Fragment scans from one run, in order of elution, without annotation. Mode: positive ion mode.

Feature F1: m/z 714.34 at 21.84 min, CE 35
BEGIN PEAKS
457.30:5
538.24:10
556.24:8
568.20:24
586.32:17
599.85:4
654.33:8
665.73:4
666.35:29
678.33:7
684.37:100
695.52:7
696.36:36
697.46:6
END PEAKS

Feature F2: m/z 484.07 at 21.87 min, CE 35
BEGIN PEAKS
199.97:11
231.89:17
257.92:18
307.11:13
323.10:28
375.03:11
377.18:17
389.91:17
393.11:28
447.92:18
465.26:54
466.07:100
467.09:64
474.58:16
END PEAKS

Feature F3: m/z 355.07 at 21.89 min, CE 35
BEGIN PEAKS
226.06:3
267.05:100
285.00:12
336.42:11
337.06:25
338.04:7
339.08:4
354.95:3
END PEAKS

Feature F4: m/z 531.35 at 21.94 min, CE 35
BEGIN PEAKS
200.19:9
218.21:20
272.20:20
295.98:27
314.11:12
331.10:25
357.08:26
367.08:12
385.20:31
418.34:13
495.17:15
511.00:10
512.57:29
513.35:100
END PEAKS

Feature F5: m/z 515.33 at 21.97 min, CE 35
BEGIN PEAKS
175.13:37
225.03:12
242.11:38
257.11:57
274.20:20
341.26:16
368.32:10
421.09:10
479.09:12
480.28:42
481.33:54
496.26:13
497.18:80
498.34:100
END PEAKS

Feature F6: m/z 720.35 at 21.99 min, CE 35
BEGIN PEAKS
302.15:4
423.35:6
526.23:4
544.34:4
556.29:14
573.69:7
574.37:34
592.15:4
606.03:11
672.41:17
684.33:14
690.38:35
700.39:42
702.33:100
END PEAKS

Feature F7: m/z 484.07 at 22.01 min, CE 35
BEGIN PEAKS
200.09:13
232.01:15
258.09:14
273.03:13
307.07:15
322.89:40
334.08:13
377.12:27
393.27:38
424.82:22
465.29:51
466.06:100
467.13:75
475.06:13
END PEAKS

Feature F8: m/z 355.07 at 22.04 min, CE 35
BEGIN PEAKS
226.08:4
241.11:3
266.97:100
284.95:12
311.18:4
336.17:7
336.97:33
337.97:5
338.93:4
END PEAKS

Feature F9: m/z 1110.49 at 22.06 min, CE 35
BEGIN PEAKS
487.92:9
688.20:8
717.35:14
734.41:19
800.24:8
818.36:17
836.14:13
946.41:12
964.46:8
995.87:11
1075.40:8
1091.88:45
1092.87:62
1093.66:100
END PEAKS

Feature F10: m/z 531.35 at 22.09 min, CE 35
BEGIN PEAKS
218.19:19
272.07:17
296.12:20
314.00:10
331.13:20
357.31:18
367.12:6
385.12:24
418.21:12
495.27:14
496.34:6
510.94:8
512.40:23
513.40:100
END PEAKS

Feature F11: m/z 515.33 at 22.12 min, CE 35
BEGIN PEAKS
175.11:37
224.94:9
242.06:34
257.19:42
274.25:14
341.18:15
368.38:9
470.82:11
478.99:11
480.24:36
481.33:48
496.11:12
497.15:76
498.36:100
END PEAKS

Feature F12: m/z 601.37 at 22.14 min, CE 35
BEGIN PEAKS
299.08:21
370.21:43
374.35:20
398.21:33
427.25:26
431.33:100
437.34:38
506.83:18
565.18:33
566.43:40
581.00:20
582.25:20
582.92:70
583.61:76
END PEAKS

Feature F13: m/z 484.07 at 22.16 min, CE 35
BEGIN PEAKS
184.09:16
200.01:17
231.99:15
273.11:15
323.10:42
334.07:17
368.14:14
377.13:25
393.09:44
425.05:17
452.01:22
465.42:58
466.09:100
467.11:83
END PEAKS

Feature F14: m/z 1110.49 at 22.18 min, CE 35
BEGIN PEAKS
488.36:10
606.35:10
716.77:28
717.56:13
734.54:33
836.53:10
946.30:16
964.38:24
978.08:9
995.68:16
996.33:9
1066.33:9
1092.36:68
1093.53:100
END PEAKS

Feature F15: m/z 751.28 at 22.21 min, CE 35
BEGIN PEAKS
623.45:24
624.55:8
637.92:25
647.40:6
691.30:35
692.34:63
703.31:17
704.35:42
716.25:10
721.31:85
722.29:100
732.47:9
733.36:40
734.31:95
END PEAKS

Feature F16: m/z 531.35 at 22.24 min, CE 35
BEGIN PEAKS
218.12:14
272.12:12
296.12:20
331.22:18
357.30:18
367.23:6
385.12:22
416.95:6
418.21:8
495.38:8
496.31:6
511.03:13
512.24:13
513.37:100
END PEAKS

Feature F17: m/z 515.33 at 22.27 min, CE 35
BEGIN PEAKS
175.11:34
242.17:35
257.23:45
274.34:11
341.24:13
420.94:13
470.83:9
479.35:9
480.43:41
481.35:43
496.20:11
497.03:82
498.21:100
505.73:10
END PEAKS

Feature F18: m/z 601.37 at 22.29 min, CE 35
BEGIN PEAKS
204.17:19
299.03:40
370.23:38
398.30:26
427.34:23
431.36:90
437.16:22
455.32:18
486.96:23
564.88:21
565.89:34
578.91:18
582.95:65
583.67:100
END PEAKS

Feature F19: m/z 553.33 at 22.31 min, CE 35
BEGIN PEAKS
354.27:4
425.24:100
438.77:3
493.24:8
517.03:4
523.28:3
533.99:3
535.01:16
536.09:9
END PEAKS

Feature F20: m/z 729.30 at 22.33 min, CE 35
BEGIN PEAKS
615.85:10
625.42:9
664.33:10
676.34:11
681.29:19
682.30:41
693.48:13
694.39:38
699.32:42
700.42:50
711.34:54
712.23:100
713.30:14
714.43:12
END PEAKS

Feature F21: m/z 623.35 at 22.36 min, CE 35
BEGIN PEAKS
495.28:100
508.99:4
528.99:3
587.00:5
588.36:5
602.99:5
604.53:11
605.50:18
END PEAKS

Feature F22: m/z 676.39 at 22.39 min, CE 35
BEGIN PEAKS
258.25:52
270.09:53
276.11:51
288.10:28
389.24:64
399.24:21
401.13:33
494.26:27
502.30:69
512.30:42
530.42:41
640.19:20
657.45:19
658.36:100
END PEAKS

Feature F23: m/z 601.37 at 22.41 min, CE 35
BEGIN PEAKS
370.24:24
398.30:22
427.30:15
431.27:66
437.26:14
486.99:16
504.86:25
564.79:27
565.78:17
566.56:24
581.07:16
582.44:25
583.18:100
584.02:32
END PEAKS

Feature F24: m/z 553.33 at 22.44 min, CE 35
BEGIN PEAKS
354.35:4
407.46:3
425.32:100
493.18:7
517.07:4
535.06:19
536.00:8
END PEAKS

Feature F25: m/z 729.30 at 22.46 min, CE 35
BEGIN PEAKS
615.94:13
625.31:12
664.44:11
669.48:9
670.34:11
681.16:21
682.34:41
693.51:13
694.37:27
699.32:38
700.34:46
711.43:58
712.30:100
713.23:16
END PEAKS

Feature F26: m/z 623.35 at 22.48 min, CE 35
BEGIN PEAKS
495.31:100
508.92:4
558.33:3
586.75:6
588.47:4
593.25:5
602.94:6
604.29:6
605.30:31
END PEAKS

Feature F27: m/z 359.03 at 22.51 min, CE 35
BEGIN PEAKS
265.00:5
268.00:9
269.04:4
270.03:5
270.97:5
314.81:8
323.14:7
326.92:4
330.19:6
338.95:7
340.37:19
341.02:100
342.00:11
358.75:11
END PEAKS

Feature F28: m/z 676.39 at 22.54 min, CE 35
BEGIN PEAKS
240.23:24
258.14:69
270.03:55
276.12:57
288.09:31
389.21:76
399.28:24
401.23:39
502.24:77
512.27:51
530.23:62
640.42:23
657.78:38
658.48:100
END PEAKS

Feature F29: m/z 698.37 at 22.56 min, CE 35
BEGIN PEAKS
552.31:9
570.37:100
668.40:4
679.72:3
680.49:9
END PEAKS

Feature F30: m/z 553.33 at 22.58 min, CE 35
BEGIN PEAKS
354.12:3
407.27:3
425.23:100
438.83:3
493.16:7
516.86:5
523.38:6
534.85:14
535.48:12
536.25:6
END PEAKS

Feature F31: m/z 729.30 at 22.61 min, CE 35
BEGIN PEAKS
601.43:6
615.94:12
625.33:9
664.32:13
681.19:19
682.24:29
693.39:10
694.33:26
699.34:36
700.40:37
711.21:41
712.24:100
713.39:11
714.41:9
END PEAKS

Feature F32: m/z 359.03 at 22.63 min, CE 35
BEGIN PEAKS
158.14:7
175.07:5
202.01:5
245.18:5
250.14:6
268.15:6
311.20:7
314.90:5
323.14:9
324.24:9
340.34:23
341.02:100
342.10:32
358.91:8
END PEAKS

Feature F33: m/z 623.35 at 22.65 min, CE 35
BEGIN PEAKS
452.29:3
495.32:100
508.99:5
558.37:4
587.00:4
587.94:4
588.57:3
593.40:5
601.04:3
602.95:9
604.29:9
605.02:21
605.76:15
614.07:4
END PEAKS

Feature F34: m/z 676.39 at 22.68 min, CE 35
BEGIN PEAKS
258.07:50
270.03:50
276.16:43
288.16:24
389.32:50
399.23:21
401.22:33
494.23:25
502.35:69
512.26:45
530.35:45
628.40:20
657.79:25
658.46:100
END PEAKS

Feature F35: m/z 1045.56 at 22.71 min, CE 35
BEGIN PEAKS
521.22:6
698.57:4
741.49:9
758.49:17
828.51:4
845.48:7
983.63:6
997.58:10
1001.62:28
1009.61:9
1010.66:10
1015.70:39
1027.56:100
1028.55:42
END PEAKS

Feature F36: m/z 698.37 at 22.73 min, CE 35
BEGIN PEAKS
552.30:8
570.36:100
680.30:10
END PEAKS

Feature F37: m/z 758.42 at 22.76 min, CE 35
BEGIN PEAKS
434.11:9
480.43:10
643.78:9
696.59:9
697.97:10
698.60:17
714.46:37
722.27:18
723.44:16
728.40:27
738.10:9
739.67:22
740.47:100
741.41:91
END PEAKS

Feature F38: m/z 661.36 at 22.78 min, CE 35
BEGIN PEAKS
359.18:11
472.26:8
546.96:7
582.38:9
599.24:6
600.47:6
616.63:6
617.43:27
625.42:13
626.46:18
627.41:7
642.37:19
643.32:100
644.39:47
END PEAKS

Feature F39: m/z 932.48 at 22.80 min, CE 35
BEGIN PEAKS
408.09:8
521.24:10
741.39:24
758.32:15
817.68:12
827.47:7
884.42:14
888.51:29
896.14:16
897.01:7
902.57:48
913.77:20
914.59:100
915.58:39
END PEAKS

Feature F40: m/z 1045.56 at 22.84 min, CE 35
BEGIN PEAKS
521.27:7
634.32:5
698.38:6
741.45:9
758.47:20
845.64:8
983.56:7
997.54:9
1001.55:27
1009.58:11
1010.57:10
1015.59:38
1027.60:100
1028.61:41
END PEAKS

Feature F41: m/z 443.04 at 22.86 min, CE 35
BEGIN PEAKS
156.02:5
200.02:34
231.95:10
234.15:4
264.99:27
266.01:100
323.01:16
336.04:12
409.95:5
424.16:9
425.08:16
426.09:44
END PEAKS

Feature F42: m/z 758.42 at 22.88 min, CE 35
BEGIN PEAKS
365.13:9
479.85:9
566.40:8
643.97:10
680.38:7
698.39:18
710.28:8
714.42:27
721.86:11
722.62:8
723.46:11
728.32:28
740.37:100
741.47:75
END PEAKS

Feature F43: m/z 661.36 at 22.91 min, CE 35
BEGIN PEAKS
359.23:13
472.38:10
525.03:5
546.90:11
582.48:13
616.79:6
617.42:26
625.20:15
626.28:22
627.35:12
640.91:7
642.56:36
643.45:100
644.44:51
END PEAKS

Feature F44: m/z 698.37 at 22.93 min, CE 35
BEGIN PEAKS
552.28:9
570.35:100
680.41:11
END PEAKS

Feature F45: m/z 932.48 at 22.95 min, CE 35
BEGIN PEAKS
741.44:22
758.52:26
817.79:21
818.74:9
884.50:11
885.52:9
888.36:36
895.79:9
896.66:20
897.58:11
902.48:62
913.97:39
914.66:100
915.51:48
END PEAKS

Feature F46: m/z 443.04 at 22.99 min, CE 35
BEGIN PEAKS
156.05:7
178.10:5
200.01:34
232.04:10
234.04:4
265.03:31
265.98:100
323.04:17
335.98:12
384.04:3
410.08:4
424.04:9
425.03:17
426.06:44
END PEAKS

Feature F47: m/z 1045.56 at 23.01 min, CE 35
BEGIN PEAKS
521.26:7
634.29:5
698.42:5
741.59:8
758.54:18
845.61:7
983.50:5
997.54:9
1001.55:32
1009.57:9
1010.57:11
1015.58:34
1027.59:100
1028.69:34
END PEAKS

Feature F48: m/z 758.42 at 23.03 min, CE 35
BEGIN PEAKS
566.29:10
643.94:17
680.45:11
696.33:11
698.39:20
714.37:38
721.89:14
722.60:10
723.66:12
728.32:37
738.03:10
739.85:30
740.46:100
741.40:84
END PEAKS

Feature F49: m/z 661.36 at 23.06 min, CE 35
BEGIN PEAKS
359.17:7
546.99:12
566.57:5
582.45:7
599.25:5
617.28:23
624.74:7
625.59:10
626.41:12
627.45:5
640.89:8
642.12:6
643.23:100
644.42:39
END PEAKS

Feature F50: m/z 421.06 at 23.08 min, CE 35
BEGIN PEAKS
210.00:100
307.08:4
377.09:5
402.20:9
402.97:32
403.99:36
END PEAKS

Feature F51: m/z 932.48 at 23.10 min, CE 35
BEGIN PEAKS
521.23:17
723.29:9
741.45:23
758.58:14
818.05:27
827.61:11
884.55:14
888.53:23
896.64:15
897.48:10
902.56:32
913.76:39
914.56:100
915.57:39
END PEAKS

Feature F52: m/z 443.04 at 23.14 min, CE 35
BEGIN PEAKS
156.04:7
200.00:36
231.97:10
234.08:3
265.04:35
265.97:100
323.00:17
336.02:14
409.96:6
424.15:9
425.17:23
426.08:42
END PEAKS

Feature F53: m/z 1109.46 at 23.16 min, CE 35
BEGIN PEAKS
635.22:7
669.37:3
686.34:5
704.14:5
750.40:4
1027.54:3
1045.40:100
1091.45:7
END PEAKS

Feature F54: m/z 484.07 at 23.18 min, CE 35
BEGIN PEAKS
200.03:17
232.10:31
258.10:16
273.07:15
307.18:17
323.05:44
334.00:20
377.08:32
393.16:48
425.16:24
452.06:23
465.24:25
466.00:95
467.02:100
END PEAKS

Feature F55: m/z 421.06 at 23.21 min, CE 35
BEGIN PEAKS
210.04:100
375.01:3
376.27:3
377.06:4
402.24:9
403.00:31
404.07:34
END PEAKS

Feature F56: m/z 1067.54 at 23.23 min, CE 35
BEGIN PEAKS
580.33:6
708.41:6
867.49:10
881.56:6
893.41:15
911.60:100
939.45:23
1005.58:5
1007.66:10
1023.59:46
1037.68:17
1048.92:10
1049.61:51
1050.61:7
END PEAKS

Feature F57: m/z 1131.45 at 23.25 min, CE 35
BEGIN PEAKS
708.42:6
772.40:4
939.56:20
1003.44:19
1049.52:9
1067.49:100
1112.91:7
1113.56:9
END PEAKS

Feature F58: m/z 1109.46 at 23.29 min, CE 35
BEGIN PEAKS
488.08:3
571.31:3
635.18:8
686.31:3
704.14:5
750.43:3
1045.45:100
1091.34:7
END PEAKS

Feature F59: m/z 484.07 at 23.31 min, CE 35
BEGIN PEAKS
199.99:17
232.03:20
273.07:21
301.98:14
307.04:17
323.10:46
334.08:14
377.05:38
393.11:41
425.09:28
451.89:32
465.33:47
466.18:100
467.09:96
END PEAKS

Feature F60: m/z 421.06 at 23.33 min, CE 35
BEGIN PEAKS
210.07:100
377.07:5
402.38:9
403.13:32
404.02:32
END PEAKS

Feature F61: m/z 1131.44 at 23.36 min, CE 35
BEGIN PEAKS
708.30:5
772.46:4
939.35:25
1003.38:17
1049.56:8
1067.44:100
1113.53:14
END PEAKS

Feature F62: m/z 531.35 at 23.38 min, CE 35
BEGIN PEAKS
218.20:12
272.17:8
296.09:11
320.13:9
331.26:13
357.15:12
385.26:14
418.31:9
495.06:17
510.95:40
512.51:30
513.35:100
514.30:18
521.99:9
END PEAKS

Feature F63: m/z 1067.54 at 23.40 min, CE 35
BEGIN PEAKS
580.32:7
708.37:7
867.54:9
893.56:22
911.49:100
939.46:33
1005.62:7
1007.71:13
1023.46:47
1031.11:6
1037.66:15
1048.79:14
1049.60:56
1050.59:9
END PEAKS

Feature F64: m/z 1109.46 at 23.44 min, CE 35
BEGIN PEAKS
635.21:8
669.39:3
686.41:4
704.24:4
750.39:4
1027.41:3
1045.48:100
1091.44:6
END PEAKS

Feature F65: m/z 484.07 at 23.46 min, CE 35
BEGIN PEAKS
199.96:17
232.05:20
273.03:21
323.18:48
368.15:18
377.09:32
393.09:45
424.97:22
451.91:16
464.03:16
465.26:29
466.04:100
467.11:98
468.04:16
END PEAKS

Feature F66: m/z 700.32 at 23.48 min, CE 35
BEGIN PEAKS
232.11:39
347.28:10
553.42:8
554.23:6
570.49:37
571.39:79
572.47:15
586.01:9
663.64:5
664.32:20
669.46:8
670.35:6
681.58:32
682.41:100
END PEAKS

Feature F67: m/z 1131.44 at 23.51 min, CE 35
BEGIN PEAKS
708.62:4
772.43:5
939.40:24
1003.42:21
1049.49:8
1067.04:15
1067.65:100
1112.67:4
1113.43:17
END PEAKS

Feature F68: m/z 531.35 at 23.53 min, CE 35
BEGIN PEAKS
218.11:13
272.14:12
296.18:13
331.33:14
385.34:12
416.87:10
418.02:10
494.93:26
496.12:13
498.90:11
510.96:56
512.52:40
513.23:100
514.08:35
END PEAKS

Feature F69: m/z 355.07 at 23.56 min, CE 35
BEGIN PEAKS
266.88:100
270.03:6
284.46:3
285.08:7
311.07:5
318.86:6
336.41:14
337.05:33
338.05:8
END PEAKS

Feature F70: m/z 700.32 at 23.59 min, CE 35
BEGIN PEAKS
232.20:48
347.19:11
553.35:8
570.49:24
571.39:85
572.41:15
585.84:9
652.41:8
664.33:26
667.80:8
669.32:9
670.48:6
681.54:31
682.39:100
END PEAKS

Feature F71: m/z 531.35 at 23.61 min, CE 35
BEGIN PEAKS
218.19:14
271.99:9
296.05:9
320.05:9
331.21:13
357.25:10
385.04:12
436.84:10
494.96:21
499.09:15
511.05:50
512.23:15
513.14:100
514.10:22
END PEAKS

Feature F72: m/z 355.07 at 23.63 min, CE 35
BEGIN PEAKS
265.83:3
266.98:100
270.16:5
284.87:13
310.25:3
311.04:3
318.88:4
336.33:9
337.01:30
338.07:9
339.10:5
345.61:3
END PEAKS

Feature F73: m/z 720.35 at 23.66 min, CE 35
BEGIN PEAKS
556.24:11
574.36:17
605.94:17
672.48:9
673.87:8
675.74:6
681.91:6
683.84:15
684.58:12
687.98:6
690.44:20
700.40:32
702.15:100
703.11:12
END PEAKS

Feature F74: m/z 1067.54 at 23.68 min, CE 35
BEGIN PEAKS
580.31:6
708.37:9
867.58:14
893.52:20
911.47:100
939.40:38
1005.22:9
1007.64:15
1023.57:51
1030.77:6
1037.71:17
1048.83:12
1049.60:52
1050.56:9
END PEAKS

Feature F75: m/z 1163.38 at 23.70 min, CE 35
BEGIN PEAKS
1017.35:10
1048.73:7
1071.41:7
1081.35:6
1083.26:14
1099.41:10
1100.45:15
1101.40:24
1118.45:13
1119.38:27
1127.33:32
1133.32:10
1144.41:58
1145.36:100
END PEAKS

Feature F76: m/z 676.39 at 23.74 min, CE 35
BEGIN PEAKS
258.17:41
270.01:29
276.23:27
288.06:22
389.28:42
401.19:22
494.16:15
502.30:41
512.29:29
530.39:33
561.84:20
639.98:21
657.46:24
658.40:100
END PEAKS

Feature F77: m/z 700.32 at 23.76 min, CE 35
BEGIN PEAKS
232.07:51
347.25:14
380.29:8
554.30:8
570.42:22
571.42:85
572.51:15
585.85:10
663.74:18
664.50:20
669.74:9
681.18:17
681.81:22
682.42:100
END PEAKS

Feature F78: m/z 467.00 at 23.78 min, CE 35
BEGIN PEAKS
289.94:3
360.21:5
394.94:8
431.08:18
434.01:4
434.97:4
445.95:4
447.07:8
448.31:14
449.21:47
450.06:100
END PEAKS

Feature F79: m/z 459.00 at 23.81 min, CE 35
BEGIN PEAKS
250.01:16
258.14:6
331.06:6
338.91:39
352.05:38
364.83:7
382.93:100
401.10:5
422.80:6
426.06:8
426.93:12
440.17:13
441.10:42
442.01:32
END PEAKS

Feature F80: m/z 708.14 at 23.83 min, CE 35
BEGIN PEAKS
288.20:25
443.05:45
497.07:76
531.19:49
572.00:23
593.85:60
601.17:42
671.97:55
676.01:19
677.35:34
687.92:29
689.44:84
690.16:100
691.16:94
END PEAKS

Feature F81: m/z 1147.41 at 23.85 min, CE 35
BEGIN PEAKS
975.49:9
1019.37:19
1021.37:14
1039.48:43
1065.46:20
1083.41:55
1085.40:45
1102.89:9
1103.54:100
1111.00:13
1117.46:11
1128.57:23
1129.43:94
1130.39:10
END PEAKS

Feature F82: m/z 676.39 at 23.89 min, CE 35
BEGIN PEAKS
258.12:38
270.05:37
276.18:29
287.96:23
389.31:37
401.13:20
494.26:17
502.28:46
512.13:35
530.38:37
561.97:20
640.10:24
657.99:100
658.74:53
END PEAKS

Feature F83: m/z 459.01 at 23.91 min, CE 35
BEGIN PEAKS
250.08:13
258.17:6
330.99:9
338.97:37
352.07:37
364.88:8
383.00:100
422.50:5
425.90:9
426.93:12
427.95:5
440.25:12
441.07:34
441.97:40
END PEAKS

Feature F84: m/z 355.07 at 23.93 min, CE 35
BEGIN PEAKS
266.97:100
284.95:15
310.40:3
311.20:4
319.05:4
334.92:3
336.39:12
337.07:29
337.97:7
END PEAKS

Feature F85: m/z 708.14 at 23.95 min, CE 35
BEGIN PEAKS
288.15:26
443.07:27
497.18:68
531.11:50
571.96:19
593.81:51
601.16:34
671.94:36
675.90:21
677.24:26
687.92:26
689.47:72
690.14:90
691.12:100
END PEAKS

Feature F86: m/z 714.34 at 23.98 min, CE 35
BEGIN PEAKS
556.21:10
568.18:31
586.35:18
599.87:32
666.32:35
675.77:8
677.90:19
681.99:12
683.88:10
684.48:100
693.95:11
695.78:55
696.44:49
697.15:19
END PEAKS

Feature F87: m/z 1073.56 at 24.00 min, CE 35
BEGIN PEAKS
958.71:21
967.93:7
983.66:9
997.44:12
1008.54:11
1009.81:12
1011.12:14
1027.49:100
1036.74:16
1052.45:10
1053.21:10
1054.76:41
1055.58:54
1056.47:12
END PEAKS

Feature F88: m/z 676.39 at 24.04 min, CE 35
BEGIN PEAKS
258.13:25
270.00:24
276.15:22
389.28:34
401.26:16
502.35:32
512.34:20
530.27:21
561.91:20
640.07:19
643.86:14
656.02:11
657.27:13
658.35:100
END PEAKS

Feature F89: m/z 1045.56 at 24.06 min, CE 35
BEGIN PEAKS
741.42:11
758.57:17
845.38:11
930.77:11
997.60:11
1001.19:10
1001.79:9
1008.85:9
1009.63:14
1010.57:9
1015.64:40
1026.99:26
1027.64:100
1028.53:30
END PEAKS

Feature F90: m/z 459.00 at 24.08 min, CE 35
BEGIN PEAKS
249.98:12
258.22:5
331.16:9
338.98:40
352.04:33
364.97:5
382.88:100
401.13:5
423.01:6
426.04:8
426.97:13
440.07:12
440.97:40
441.93:42
END PEAKS

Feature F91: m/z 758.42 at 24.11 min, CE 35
BEGIN PEAKS
621.85:15
643.95:36
698.46:17
713.56:15
721.82:26
722.86:16
725.94:30
726.90:15
728.30:35
737.90:18
739.11:15
739.94:100
740.84:75
741.67:29
END PEAKS

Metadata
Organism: Homo sapiens
Acquired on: Thermo LTQ XL
Study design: In-gel proteomic characterization of pooled exercise-induced sweat to deepen coverage of the sweat protein content. Pooled sweat was separated on two SDS-PAGE gels with different loading (peptide-based vs protein-based), and gel slices were analysed.
Sample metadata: method: gel loaded with 175ug_Peptide; material: sweat; fraction: gel slice 10; treatment: exercise on treadmill; chromatography: Reversed phase; Easy-Spray PepMap 50µm x 150µm, 100Å, 2µm
Project: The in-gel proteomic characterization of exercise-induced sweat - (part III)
